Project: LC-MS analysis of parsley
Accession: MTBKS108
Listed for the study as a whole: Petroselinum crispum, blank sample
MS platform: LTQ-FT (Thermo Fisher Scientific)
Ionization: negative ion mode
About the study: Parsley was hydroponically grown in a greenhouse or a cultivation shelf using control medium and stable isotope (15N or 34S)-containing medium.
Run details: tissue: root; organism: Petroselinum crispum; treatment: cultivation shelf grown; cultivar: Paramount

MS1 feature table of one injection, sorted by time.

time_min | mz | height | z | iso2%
13.87 | 751.7786 | 2.3e4 | - | -
13.87 | 450.5077 | 2.3e4 | - | -
13.87 | 518.9652 | 2.3e4 | - | -
13.87 | 690.9230 | 2.1e4 | - | -
13.87 | 737.2345 | 2.0e4 | - | -
13.87 | 527.1370 | 2.0e4 | - | -
13.87 | 611.9559 | 2.0e4 | - | -
13.87 | 441.0885 | 2.0e4 | - | -
13.87 | 559.8891 | 1.9e4 | - | -
13.87 | 450.7903 | 1.8e4 | - | -
13.87 | 561.6376 | 1.8e4 | - | -
13.87 | 844.0947 | 1.7e4 | - | -
13.87 | 516.8526 | 1.6e4 | - | -
13.87 | 518.2174 | 1.6e4 | - | -
13.87 | 670.7164 | 1.6e4 | - | -
13.87 | 552.7446 | 1.5e4 | - | -
13.87 | 422.7981 | 1.4e4 | - | -
13.87 | 559.4537 | 1.3e4 | - | -
13.87 | 368.5113 | 1.3e4 | - | -
13.91 | 1003.2998 | 7.2e4 | 1 | -
13.91 | 306.0764 | 6.7e4 | - | -
13.91 | 561.1308 | 5.5e4 | - | -
13.91 | 427.1093 | 3.7e4 | - | -
13.91 | 440.0981 | 3.2e4 | - | -
13.91 | 476.1107 | 2.9e4 | - | -
13.91 | 690.9562 | 2.9e4 | - | -
13.91 | 614.1866 | 2.9e4 | - | -
13.91 | 651.1982 | 2.8e4 | - | -
13.91 | 557.1830 | 2.6e4 | - | -
13.91 | 552.7693 | 2.3e4 | - | -
13.91 | 191.0193 | 2.0e4 | - | -
13.91 | 789.6581 | 2.0e4 | - | -
13.91 | 563.1829 | 1.7e4 | - | -
13.91 | 690.9405 | 1.6e4 | - | -
13.91 | 1105.5139 | 1.5e4 | - | -
13.91 | 480.1732 | 1.4e4 | - | -
13.94 | 721.2044 | 6.0e4 | 1 | -
13.94 | 679.2296 | 5.6e4 | - | -
13.94 | 593.1935 | 4.7e4 | - | -
13.94 | 575.1468 | 4.3e4 | - | -
13.94 | 705.2089 | 4.0e4 | - | -
13.94 | 649.1831 | 3.3e4 | - | -
13.94 | 989.3211 | 3.2e4 | - | -
13.94 | 429.1249 | 2.9e4 | - | -
13.94 | 857.2778 | 2.6e4 | - | -
13.94 | 683.1560 | 2.4e4 | - | -
13.94 | 648.1920 | 1.8e4 | - | -
13.94 | 341.0722 | 1.4e4 | - | -
13.98 | 805.2019 | 5.7e4 | - | -
13.98 | 481.0870 | 4.5e4 | - | -
13.98 | 703.2041 | 2.5e4 | - | -
13.98 | 591.1778 | 2.3e4 | - | -
13.98 | 275.0216 | 1.8e4 | - | -
14.02 | 319.0781 | 7.1e4 | 1 | -
14.02 | 555.0968 | 4.0e4 | - | -
14.02 | 897.2121 | 1.6e4 | - | -
14.02 | 1067.3532 | 1.3e4 | 1 | -
14.05 | 661.1943 | 2.7e4 | - | -
14.09 | 304.9916 | 3.2e4 | - | -
14.13 | 647.1075 | 1.4e4 | - | -
14.20 | 587.1464 | 6.0e4 | 1 | -
14.20 | 717.1131 | 2.6e4 | 1 | -
14.20 | 677.0696 | 2.1e4 | 1 | -
14.20 | 181.0718 | 1.6e4 | - | -
14.24 | 374.9969 | 4.3e4 | - | -
14.27 | 465.0999 | 2.2e4 | 1 | -
14.27 | 181.0712 | 1.9e4 | - | -
14.31 | 787.1180 | 7.2e4 | 1 | 6
14.31 | 887.2516 | 4.1e4 | 1 | 10
14.31 | 707.1885 | 3.2e4 | 1 | -
14.31 | 337.0412 | 3.1e4 | 1 | -
14.31 | 649.0292 | 2.7e4 | 1 | -
14.31 | 459.9581 | 2.2e4 | 1 | -
14.31 | 925.2080 | 1.3e4 | 1 | -
14.34 | 573.1673 | 4.6e4 | 1 | -
14.34 | 1129.2368 | 1.9e4 | 1 | -
14.34 | 415.1455 | 1.4e4 | 1 | -
14.38 | 445.1198 | 5.6e4 | 1 | -
14.38 | 503.1618 | 4.4e4 | 1 | -
14.38 | 487.1304 | 2.1e4 | - | -
14.42 | 440.9711 | 5.4e4 | - | -
14.42 | 783.0865 | 5.2e4 | 1 | -
14.42 | 455.9266 | 1.6e4 | 1 | -
14.45 | 154.9982 | 4.3e4 | - | -
14.45 | 370.9656 | 2.2e4 | - | -
14.45 | 921.1765 | 1.6e4 | 1 | -
14.45 | 713.0819 | 1.3e4 | - | -
14.48 | 651.8906 | 3.3e4 | - | -
14.48 | 583.1150 | 2.7e4 | 1 | -
14.48 | 1121.1737 | 1.3e4 | 1 | -
14.48 | 636.9357 | 1.3e4 | - | -
14.52 | 703.1570 | 4.8e4 | 1 | -
14.52 | 652.8988 | 3.2e4 | 1 | -
14.52 | 451.8954 | 2.0e4 | - | -
14.52 | 674.8915 | 1.7e4 | - | -
14.52 | 1017.0072 | 1.4e4 | 1 | -
14.52 | 690.9466 | 1.3e4 | - | -
14.55 | 452.9032 | 2.3e4 | - | -
14.58 | 333.0097 | 2.6e4 | - | -
14.58 | 515.1251 | 2.0e4 | 1 | -
14.58 | 883.2201 | 1.4e4 | - | -
14.61 | 154.9982 | 4.5e4 | - | -
14.61 | 199.9911 | 1.7e4 | - | -
14.65 | 628.9666 | 2.4e4 | - | -
14.65 | 643.9223 | 1.7e4 | - | -
14.65 | 614.1839 | 1.4e4 | - | -
14.68 | 428.9710 | 7.1e4 | 1 | 7
14.68 | 771.0864 | 5.2e4 | 1 | 7
14.71 | 620.9976 | 4.1e4 | 1 | -
14.71 | 781.1906 | 1.6e4 | 1 | -
14.71 | 443.9267 | 1.4e4 | - | -
14.81 | 253.0928 | 2.1e4 | - | -
14.81 | 614.1995 | 1.4e4 | - | -
14.84 | 635.9536 | 3.0e4 | 1 | -
14.84 | 192.0224 | 2.0e4 | - | -
14.91 | 439.0761 | 4.4e4 | 1 | -
14.91 | 288.9870 | 2.8e4 | - | -
14.98 | 628.9929 | 6.9e4 | - | -
14.98 | 253.0929 | 3.3e4 | - | -
14.98 | 599.0313 | 2.3e4 | - | -
14.98 | 669.0586 | 1.3e4 | - | -
15.01 | 191.0181 | 3.1e4 | - | -
15.01 | 192.0227 | 1.9e4 | - | -
15.04 | 435.9579 | 5.3e4 | - | -
15.04 | 597.0426 | 1.4e4 | - | -
15.04 | 665.9407 | 1.3e4 | - | -
15.08 | 613.0289 | 7.0e4 | - | -
15.08 | 423.0004 | 1.4e4 | - | -
15.08 | 629.9964 | 1.3e4 | - | -
15.11 | 695.1878 | 3.9e4 | 1 | -
15.14 | 407.0045 | 4.1e4 | - | -
15.17 | 763.1179 | 6.8e4 | 1 | -
15.21 | 253.0929 | 6.5e4 | - | -
15.24 | 779.0794 | 1.5e4 | - | -
15.30 | 405.0285 | 1.6e4 | - | -
15.30 | 614.0323 | 1.5e4 | - | -
15.30 | 877.2089 | 1.3e4 | - | -
15.33 | 650.9848 | 4.4e4 | - | -
15.33 | 436.9655 | 1.3e4 | 1 | -
15.37 | 778.0730 | 3.0e4 | - | -
15.40 | 1105.2347 | 1.4e4 | - | -
15.46 | 227.0770 | 1.8e4 | 1 | -
15.64 | 341.1087 | 1.7e4 | 1 | -
15.74 | 362.9969 | 2.3e4 | - | -
15.74 | 227.0772 | 2.0e4 | - | -
15.81 | 253.0929 | 5.8e4 | - | -
16.09 | 227.0772 | 1.8e4 | - | -
16.30 | 227.0772 | 1.6e4 | - | -
16.38 | 304.9915 | 1.8e4 | - | -
16.68 | 227.0773 | 1.7e4 | 1 | -
16.93 | 227.0772 | 1.4e4 | - | -
16.98 | 257.0779 | 1.3e4 | - | -
17.14 | 257.0778 | 5.3e4 | - | -
17.59 | 295.0336 | 1.5e4 | - | -
17.63 | 310.1141 | 1.5e4 | 1 | -
17.67 | 637.1497 | 1.3e4 | 1 | 8
18.79 | 468.1721 | 1.7e4 | - | -
19.54 | 549.1671 | 4.0e4 | 1 | 4
20.00 | 339.1295 | 2.8e4 | - | -
20.08 | 337.0775 | 6.3e4 | - | -
20.08 | 306.0763 | 4.9e4 | - | -
20.11 | 529.1045 | 3.3e4 | - | -
20.11 | 797.2198 | 3.2e4 | - | -
20.11 | 261.0726 | 3.1e4 | - | -
20.11 | 506.0111 | 1.4e4 | - | -
20.11 | 538.0823 | 1.4e4 | - | -
20.11 | 695.1882 | 1.3e4 | - | -
20.19 | 395.0465 | 5.4e4 | 1 | -
20.19 | 319.0781 | 2.7e4 | 1 | -
20.19 | 447.9579 | 1.4e4 | - | -
20.22 | 435.9579 | 6.1e4 | 1 | 4
20.26 | 421.0023 | 5.2e4 | 1 | 7
20.26 | 613.0285 | 1.9e4 | - | -
20.26 | 407.0046 | 1.4e4 | - | -
20.29 | 533.1356 | 3.5e4 | 1 | -
20.59 | 191.0199 | 1.5e4 | - | -
20.62 | 584.0682 | 1.7e4 | - | -
20.80 | 427.1092 | 1.7e4 | 1 | -
20.80 | 377.1033 | 1.3e4 | - | -
20.83 | 387.1143 | 4.8e4 | 1 | -
20.83 | 469.0965 | 2.1e4 | 1 | 10
20.86 | 725.2719 | 2.3e4 | 1 | -
20.89 | 340.1330 | 3.9e4 | - | -
20.89 | 544.2249 | 3.6e4 | 1 | -
20.89 | 500.1987 | 1.8e4 | 1 | -
20.89 | 485.1989 | 1.7e4 | 1 | -
20.92 | 473.1512 | 3.6e4 | 1 | -
20.97 | 253.0930 | 1.9e4 | - | -
20.97 | 227.0774 | 1.4e4 | - | -
21.00 | 377.1035 | 1.4e4 | 1 | -
21.00 | 468.1622 | 1.3e4 | - | -
21.06 | 514.1779 | 2.2e4 | - | -
21.09 | 468.1610 | 1.6e4 | - | -
21.12 | 725.2359 | 6.5e4 | 1 | -
21.12 | 517.1414 | 1.7e4 | 1 | -
21.12 | 566.0819 | 1.7e4 | - | -
21.12 | 750.2109 | 1.5e4 | - | -
21.15 | 890.2561 | 2.2e4 | 1 | -
21.15 | 805.2027 | 2.0e4 | 1 | -
21.15 | 471.1797 | 1.4e4 | - | -
